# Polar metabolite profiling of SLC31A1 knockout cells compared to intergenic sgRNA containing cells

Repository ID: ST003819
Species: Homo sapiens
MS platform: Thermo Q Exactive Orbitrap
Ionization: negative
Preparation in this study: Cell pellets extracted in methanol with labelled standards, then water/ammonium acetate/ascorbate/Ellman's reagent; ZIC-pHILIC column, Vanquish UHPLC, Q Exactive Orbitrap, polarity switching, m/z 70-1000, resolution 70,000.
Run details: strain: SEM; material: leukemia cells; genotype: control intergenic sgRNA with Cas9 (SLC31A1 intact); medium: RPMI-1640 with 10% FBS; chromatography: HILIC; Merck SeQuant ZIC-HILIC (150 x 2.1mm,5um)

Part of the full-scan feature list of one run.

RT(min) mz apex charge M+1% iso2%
6.94 127.004 3.4e5 - - -
6.94 245.971 3.3e5 - - -
6.94 155.046 2.9e5 - - -
6.94 226.036 2.7e5 - - -
6.94 177.040 2.5e5 - - -
6.94 269.030 1.5e5 - - -
6.94 185.046 1.4e5 - - -
6.94 140.986 1.4e5 - - -
6.94 342.983 1.2e5 - - -
6.95 199.025 7.6e5 - - -
6.95 289.056 6.6e5 - - -
6.95 171.030 3.8e5 - - -
6.95 135.971 3.5e5 - - -
6.95 85.029 2.5e5 - - -
6.95 116.035 2.5e5 - - -
6.95 215.020 2.3e5 - - -
6.95 193.035 2.2e5 - - -
6.95 221.067 2.1e5 - - -
6.95 198.062 1.8e5 - - -
6.95 228.051 1.7e5 - - -
6.95 243.051 1.5e5 - - -
6.95 98.025 1.4e5 - - -
6.95 169.014 1.2e5 - - -
6.95 227.202 1.1e5 - - -
6.97 172.025 5.8e5 - - -
6.97 124.988 4.3e5 - - -
6.97 162.041 3.1e5 - - -
6.97 108.003 3.1e5 - - -
6.97 693.001 2.9e5 - - -
6.97 165.019 2.7e5 - - -
6.97 207.051 2.3e5 - - -
6.97 520.963 2.0e5 - - -
6.97 137.024 1.7e5 - - -
6.97 372.958 1.5e5 - - -
6.97 230.990 1.2e5 - - -
6.97 606.053 1.1e5 - - -
6.99 217.035 6.0e5 - - -
6.99 187.025 4.7e5 - - -
6.99 205.987 1.4e5 - - -
6.99 87.997 1.2e5 - - -
6.99 237.487 1.1e5 - - -
6.99 182.995 1.0e5 - - -
6.99 243.015 9.7e4 - - -
7.01 99.009 1.3e6 - - -
7.01 277.057 4.8e5 - - -
7.01 394.752 3.2e5 - - -
7.01 395.170 3.2e5 - - -
7.01 395.995 1.5e5 - - -
7.01 194.906 1.3e5 - - -
7.01 236.105 1.2e5 - - -
7.01 256.236 1.1e5 - - -
7.01 228.013 1.1e5 - - -
7.01 233.982 9.6e4 - - -
7.01 198.004 9.5e4 - - -
7.01 139.989 9.4e4 - - -
7.03 106.996 1.1e6 - - -
7.03 416.947 6.2e5 1 19 -
7.03 71.014 5.9e5 - - -
7.03 381.970 4.5e5 - - -
7.03 174.041 4.5e5 - - -
7.03 198.000 1.6e5 - - -
7.03 125.006 1.1e5 - - -
7.03 168.050 1.1e5 - - -
7.03 197.958 9.9e4 - - -
7.03 243.990 9.2e4 - - -
7.03 140.035 9.1e4 - - -
7.05 220.179 3.4e5 - - -
7.05 151.981 2.6e5 - - -
7.05 527.007 2.0e5 - - -
7.05 199.010 9.4e4 - - -
7.05 277.996 9.0e4 - - -
7.07 205.035 6.7e5 - - -
7.07 129.056 1.6e5 - - -
7.07 296.476 1.5e5 - - -
7.07 171.066 1.4e5 - - -
7.07 115.003 1.3e5 - - -
7.09 157.025 2.6e5 - - -
7.09 262.065 1.6e5 - - -
7.09 274.481 1.6e5 - - -
7.09 578.965 1.4e5 - - -
7.09 375.998 1.1e5 - - -
7.09 132.030 1.0e5 - - -
7.09 217.836 8.3e4 - - -
7.11 245.011 8.5e5 - - -
7.11 158.014 5.5e5 - - -
7.11 342.960 4.0e5 - - -
7.11 108.003 2.6e5 - - -
7.11 113.036 2.6e5 - - -
7.11 153.991 2.5e5 - - -
7.11 391.993 2.0e5 - - -
7.11 169.098 1.9e5 - - -
7.11 363.037 1.6e5 - - -
7.11 333.028 1.5e5 - - -
7.11 426.999 1.4e5 - - -
7.11 359.974 1.3e5 - - -
7.11 211.025 1.3e5 - - -
7.11 420.937 1.1e5 - - -
7.11 359.985 1.0e5 - - -
7.13 71.014 1.4e6 - - -
7.13 189.040 9.5e5 - - -
7.13 387.821 8.1e5 - - -
7.13 275.041 7.6e5 - - -
7.13 330.015 6.9e5 - - -
7.13 305.032 6.5e5 1 12 -
7.13 389.819 4.1e5 - - -
7.13 359.043 3.5e5 - - -
7.13 442.959 2.6e5 - - -
7.13 244.015 2.6e5 - - -
7.13 288.922 2.5e5 - - -
7.13 431.064 2.4e5 - - -
7.13 115.004 2.4e5 - - -
7.13 522.876 2.3e5 - - -
7.13 215.838 1.8e5 - - -
7.13 358.047 1.4e5 - - -
7.13 304.036 1.2e5 - - -
7.13 525.009 1.2e5 - - -
7.13 180.988 9.7e4 - - -
7.15 241.035 1.2e6 1 14 -
7.15 403.052 3.3e5 - - -
7.15 321.019 2.7e5 - - -
7.15 660.957 2.6e5 1 29 -
7.15 658.991 1.5e5 - - -
7.15 167.035 1.0e5 - - -
7.15 94.030 9.5e4 - - -
7.15 345.008 9.5e4 - - -
7.15 352.971 8.6e4 - - -
7.17 116.072 1.2e6 1 8 -
7.17 179.035 6.9e5 - - -
7.17 365.009 3.1e5 - - -
7.17 273.025 1.9e5 - - -
7.17 437.057 1.8e5 - - -
7.17 263.017 1.8e5 - - -
7.17 438.949 1.7e5 - - -
7.17 154.005 1.6e5 - - -
7.17 316.739 1.2e5 - - -
7.17 395.995 1.2e5 - - -
7.17 341.964 1.1e5 - - -
7.17 274.018 8.5e4 - - -
7.19 106.996 1.1e6 - - -
7.19 360.971 4.4e5 - - -
7.19 223.025 3.8e5 - - -
7.19 151.040 3.7e5 - - -
7.19 192.051 2.4e5 - - -
7.19 121.082 1.0e5 - - -
7.19 680.976 9.6e4 - - -
7.19 483.077 9.4e4 - - -
7.19 274.056 8.8e4 - - -
7.21 197.995 4.1e5 - - -
7.21 394.930 3.0e5 - - -
7.21 151.026 2.7e5 - - -
7.21 263.997 2.3e5 - - -
7.21 395.007 1.9e5 - - -
7.21 198.062 1.9e5 - - -
7.21 232.974 1.2e5 - - -
7.21 516.925 1.1e5 - - -
7.21 353.037 1.1e5 - - -
7.21 184.979 8.8e4 - - -
7.23 257.030 3.0e5 - - -
7.23 395.176 2.9e5 - - -
7.23 108.003 2.8e5 - - -
7.23 361.023 2.1e5 - - -
7.23 292.965 1.2e5 - - -
7.23 395.046 1.1e5 - - -
7.23 307.003 1.0e5 - - -
7.23 94.995 8.9e4 - - -
7.23 379.006 8.3e4 - - -
7.24 152.985 1.3e5 - - -
7.24 195.030 9.3e4 - - -
7.26 394.751 2.1e5 - - -
7.26 86.025 9.7e4 - - -
7.28 586.993 9.0e5 1 23 12
7.28 319.067 4.6e5 - - -
7.28 343.067 1.2e5 - - -
7.28 153.945 8.3e4 - - -
7.30 372.971 5.1e5 - - -
7.30 171.041 5.0e5 - - -
7.30 197.978 4.2e5 - - -
7.30 294.993 2.7e5 - - -
7.30 85.029 2.3e5 - - -
7.30 166.015 1.7e5 - - -
7.30 221.067 1.0e5 - - -
7.30 269.030 9.9e4 - - -
7.30 107.991 9.8e4 - - -
7.30 140.072 9.3e4 - - -
7.32 323.062 9.6e5 1 13 -
7.32 629.005 3.8e5 1 27 -
7.32 201.004 1.5e5 - - -
7.32 395.184 1.4e5 - - -
7.32 145.051 1.3e5 - - -
7.32 813.927 1.1e5 - - -
7.34 152.996 8.6e5 - - -
7.34 162.041 3.8e5 - - -
7.34 288.917 3.7e5 - - -
7.34 548.967 2.5e5 - - -
7.34 203.056 1.3e5 - - -
7.34 293.997 1.1e5 - - -
7.34 167.058 1.1e5 - - -
7.36 298.003 5.9e5 1 12 -
7.36 187.098 3.1e5 - - -
7.36 198.061 2.4e5 - - -
7.36 104.035 1.9e5 - - -
7.36 333.082 1.7e5 - - -
7.36 355.001 1.5e5 - - -
7.36 176.020 9.7e4 - - -
7.36 157.014 9.1e4 - - -
7.38 391.089 4.5e5 1 17 -
7.38 108.003 3.0e5 - - -
7.38 311.041 2.6e5 - - -
7.38 214.985 1.5e5 - - -
7.38 361.078 1.5e5 - - -
7.38 206.031 1.3e5 - - -
7.38 351.978 9.7e4 - - -
7.38 143.071 9.6e4 - - -
7.38 357.047 8.8e4 - - -
7.40 120.070 1.3e6 - - -
7.40 245.039 1.3e6 1 14 7
7.40 154.996 2.4e5 - - -
7.40 215.020 1.8e5 - - -
7.42 106.996 1.4e6 - - -
7.42 377.073 7.1e5 1 16 -
7.42 182.046 4.3e5 - - -
7.42 103.999 1.8e5 - - -
7.42 219.968 1.8e5 - - -
7.42 371.062 1.1e5 - - -
7.42 221.030 9.8e4 - - -
7.42 298.914 8.5e4 - - -
7.44 286.919 8.6e5 1 11 -
7.44 197.977 5.0e5 - - -
7.44 287.041 4.2e5 - - -
7.44 199.025 2.9e5 - - -
7.44 175.025 1.6e5 - - -
7.44 239.140 1.3e5 - - -
7.44 191.056 1.1e5 - - -
7.44 153.946 1.1e5 - - -
7.44 228.051 9.3e4 - - -
7.46 359.062 4.6e5 - - -
7.46 139.999 3.4e5 - - -
7.46 701.028 2.3e5 - - -
7.46 283.046 1.3e5 - - -
7.46 487.003 1.0e5 - - -
7.48 460.900 9.0e5 - - -
7.48 231.051 9.0e5 1 13 -
7.48 148.994 7.9e5 - - -
7.48 199.991 5.4e5 - - -
7.48 197.996 5.0e5 - - -
7.48 219.051 3.2e5 - - -
7.48 389.073 2.1e5 - - -
7.48 113.024 1.6e5 - - -
7.48 107.999 1.5e5 - - -
7.48 656.890 1.2e5 - - -
7.48 147.020 1.2e5 - - -
7.48 456.940 1.1e5 - - -
7.48 389.996 9.8e4 - - -
7.48 157.051 9.7e4 - - -
7.48 272.883 8.8e4 - - -
7.49 108.992 1.2e5 - - -
7.49 163.061 1.1e5 - - -
7.49 784.155 1.1e5 - - -
7.49 427.958 1.0e5 - - -
7.51 247.046 3.0e5 - - -
7.51 151.061 2.9e5 - - -
7.51 153.992 2.1e5 - - -
7.51 395.169 1.7e5 - - -
7.51 349.078 1.2e5 - - -
7.51 240.051 1.1e5 - - -
7.53 293.051 8.0e5 1 12 -
7.53 275.041 6.0e5 - - -
7.53 170.997 2.3e5 - - -
7.53 154.003 2.1e5 - - -
7.53 159.030 1.5e5 - - -
7.53 143.035 1.2e5 - - -
7.53 299.041 1.1e5 - - -
7.53 238.128 1.0e5 - - -
7.53 111.020 8.8e4 - - -
7.55 148.994 7.6e5 - - -
7.55 172.958 6.0e5 - - -
7.55 136.994 2.6e5 - - -
7.55 154.947 2.6e5 - - -
7.55 258.921 2.1e5 - - -
7.55 301.057 1.8e5 - - -
7.55 122.025 1.6e5 - - -
7.55 550.919 1.3e5 - - -
7.55 125.007 1.2e5 - - -
7.57 166.054 1.3e6 - - -
7.57 394.755 2.6e5 - - -
7.57 151.981 2.1e5 - - -
7.57 87.885 1.9e5 - - -
7.57 198.065 1.1e5 - - -
7.57 395.995 9.2e4 - - -
7.57 328.068 8.6e4 - - -
7.59 237.124 4.3e5 - - -
7.59 265.073 2.5e5 - - -
7.59 657.035 1.1e5 - - -
7.61 291.072 4.9e5 - - -
7.61 185.057 4.4e5 - - -
7.61 259.046 2.9e5 - - -
7.61 105.014 2.4e5 - - -
7.61 153.019 2.4e5 - - -
7.61 116.928 1.5e5 - - -
7.61 258.062 1.4e5 - - -
7.61 419.064 1.2e5 - - -
7.61 209.993 9.0e4 - - -
7.63 180.067 1.4e6 1 12 -
7.63 163.025 1.4e6 1 6 -
7.63 249.042 5.0e5 - - -
7.63 189.021 2.5e5 - - -
7.63 276.041 2.1e5 - - -
7.63 212.076 2.0e5 - - -
7.63 101.004 1.9e5 - - -
7.63 186.087 1.7e5 - - -
7.63 203.037 1.2e5 - - -
7.63 84.009 9.6e4 - - -
7.65 277.037 7.2e5 - - -
7.65 285.974 3.5e5 - - -
7.65 275.021 1.9e5 - - -
7.65 218.947 1.8e5 - - -
7.65 291.053 1.7e5 - - -
7.65 189.091 1.7e5 - - -
7.65 164.035 1.3e5 - - -
7.65 219.016 1.2e5 - - -
7.65 374.986 1.2e5 - - -
7.65 294.179 1.1e5 - - -
7.65 170.046 1.0e5 - - -
7.65 202.049 1.0e5 - - -
7.67 226.036 5.0e5 - - -
7.67 207.997 4.9e5 - - -
7.67 131.015 4.1e5 - - -
7.67 146.975 3.9e5 - - -
7.67 234.992 3.7e5 - - -
7.67 254.001 2.4e5 - - -
7.67 375.074 2.0e5 - - -
7.67 296.013 1.8e5 - - -
7.67 248.046 1.6e5 - - -
7.67 307.048 9.9e4 - - -
7.69 297.009 6.5e5 - - -
7.69 105.023 5.8e5 - - -
7.69 304.981 4.8e5 - - -
7.69 105.022 4.5e5 - - -
7.69 341.018 3.4e5 - - -
7.69 72.993 3.4e5 - - -
7.69 105.047 3.3e5 - - -
7.69 531.968 1.9e5 1 29 -
7.69 164.986 1.8e5 - - -
7.69 198.059 1.7e5 - - -
7.69 278.998 1.6e5 - - -
7.69 267.018 1.1e5 - - -
7.69 136.040 1.0e5 - - -
7.69 224.953 9.1e4 - - -
7.69 130.019 8.7e4 - - -
7.71 214.036 4.2e5 - - -
7.71 104.991 2.9e5 - - -
7.71 105.024 2.7e5 - - -
7.71 139.051 1.2e5 - - -
7.73 149.046 4.7e5 - - -
7.73 165.019 3.2e5 - - -
7.73 303.985 2.0e5 - - -
7.73 179.056 1.4e5 - - -
7.73 301.085 1.2e5 - - -
7.73 223.009 1.0e5 - - -
7.73 210.990 8.9e4 - - -
7.75 286.970 1.2e6 1 11 9
7.75 187.073 4.7e5 - - -
7.75 345.083 3.0e5 - - -
7.75 263.058 1.9e5 - - -
7.75 305.032 1.8e5 - - -
7.75 303.036 1.6e5 - - -
7.75 102.020 1.1e5 - - -
7.75 233.155 1.1e5 - - -
7.75 408.956 9.9e4 - - -
7.75 169.062 9.6e4 - - -
7.76 127.004 8.1e5 - - -
7.76 108.003 3.3e5 - - -
7.76 364.948 2.5e5 - - -
7.76 278.069 2.4e5 - - -
7.76 139.994 2.0e5 - - -
7.76 171.103 1.5e5 - - -
7.78 272.041 1.2e6 1 10 20
7.78 80.965 4.1e5 - - -
7.78 215.067 1.6e5 - - -
7.78 221.030 1.3e5 - - -
7.78 149.997 9.7e4 - - -
7.80 304.048 3.4e5 - - -
7.80 220.147 1.6e5 - - -
7.80 186.041 1.3e5 - - -
7.80 215.978 9.9e4 - - -
7.80 303.052 9.0e4 - - -
7.80 253.035 8.7e4 - - -
7.82 227.020 6.2e5 1 18 -
7.82 323.062 4.1e5 - - -
7.82 235.046 2.9e5 - - -
7.82 387.057 2.2e5 - - -
7.82 153.991 1.8e5 - - -
7.82 273.025 1.7e5 - - -
7.82 251.041 1.5e5 - - -
7.82 609.957 8.7e4 - - -
7.82 614.006 8.6e4 - - -
7.84 233.030 7.5e5 1 12 -
7.84 793.942 3.2e5 1 43 -
7.84 87.885 2.0e5 - - -
7.84 127.999 1.8e5 - - -
